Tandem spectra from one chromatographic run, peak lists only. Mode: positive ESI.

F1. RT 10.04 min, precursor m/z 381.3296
113.017	2
129.048	15
131.027	3
145.043	20
147.021	1
345.274	1
347.287	3
363.319	8
365.299	3
381.330	100

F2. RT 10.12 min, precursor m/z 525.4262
155.019	3
171.014	11
271.129	10
439.317	11
507.416	97
509.395	16
525.426	100

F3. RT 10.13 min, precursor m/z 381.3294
95.016	1
113.017	2
129.048	14
131.027	2
145.043	18
147.022	2
347.288	2
363.319	7
365.299	4
381.330	100

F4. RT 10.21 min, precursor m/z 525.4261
155.019	2
171.014	10
271.129	10
439.317	10
507.416	97
509.395	16
525.426	100

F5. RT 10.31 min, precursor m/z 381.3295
95.016	1
113.017	2
129.048	14
131.027	2
145.043	18
147.022	1
347.288	3
363.319	7
365.299	4
381.330	100

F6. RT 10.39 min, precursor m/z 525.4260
155.019	3
171.014	11
271.129	11
439.317	10
507.416	94
509.395	15
525.426	100

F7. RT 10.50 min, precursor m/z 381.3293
95.016	1
113.016	1
129.048	16
131.027	3
145.043	20
147.022	1
347.288	3
363.320	7
365.298	4
381.330	100

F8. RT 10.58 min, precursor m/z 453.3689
185.055	2
199.072	11
437.338	100
453.369	67

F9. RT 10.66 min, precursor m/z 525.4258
155.019	2
171.014	11
271.129	10
439.317	9
507.416	91
509.395	14
525.427	100

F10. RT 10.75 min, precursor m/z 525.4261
155.019	2
171.014	11
271.129	11
439.317	10
507.416	93
509.396	14
525.427	100

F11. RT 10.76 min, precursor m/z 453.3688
199.072	11
437.338	100
453.369	67

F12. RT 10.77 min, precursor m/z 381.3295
95.016	1
113.017	2
129.048	14
131.027	2
145.043	19
147.022	1
347.288	2
363.319	7
365.298	4
381.330	100

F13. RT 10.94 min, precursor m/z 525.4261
155.019	2
171.014	10
271.129	11
439.317	9
507.416	96
509.395	15
525.427	100

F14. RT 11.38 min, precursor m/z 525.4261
171.014	7
271.129	8
439.317	7
507.416	73
509.395	12
525.427	100

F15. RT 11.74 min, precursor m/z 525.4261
155.019	2
171.014	13
271.129	9
439.317	10
507.416	96
509.395	17
525.427	100

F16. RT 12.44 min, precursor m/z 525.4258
155.019	2
171.014	12
271.129	11
439.316	9
507.416	94
509.394	16
525.427	100

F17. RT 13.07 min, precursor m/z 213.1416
129.048	2
144.982	3
145.043	4
148.977	25
162.993	100
186.009	5
195.131	2
213.142	10

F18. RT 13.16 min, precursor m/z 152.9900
88.952	24
89.002	41
98.007	21
100.014	8
106.963	6
111.968	100
112.018	7
117.960	11
129.979	51
135.970	6

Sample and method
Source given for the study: environmental samples
Mass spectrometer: Q Exactive
Preparation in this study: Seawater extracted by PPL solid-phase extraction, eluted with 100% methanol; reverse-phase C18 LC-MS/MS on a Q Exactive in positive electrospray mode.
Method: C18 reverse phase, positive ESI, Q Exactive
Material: seawater dissolved organic matter
Extract: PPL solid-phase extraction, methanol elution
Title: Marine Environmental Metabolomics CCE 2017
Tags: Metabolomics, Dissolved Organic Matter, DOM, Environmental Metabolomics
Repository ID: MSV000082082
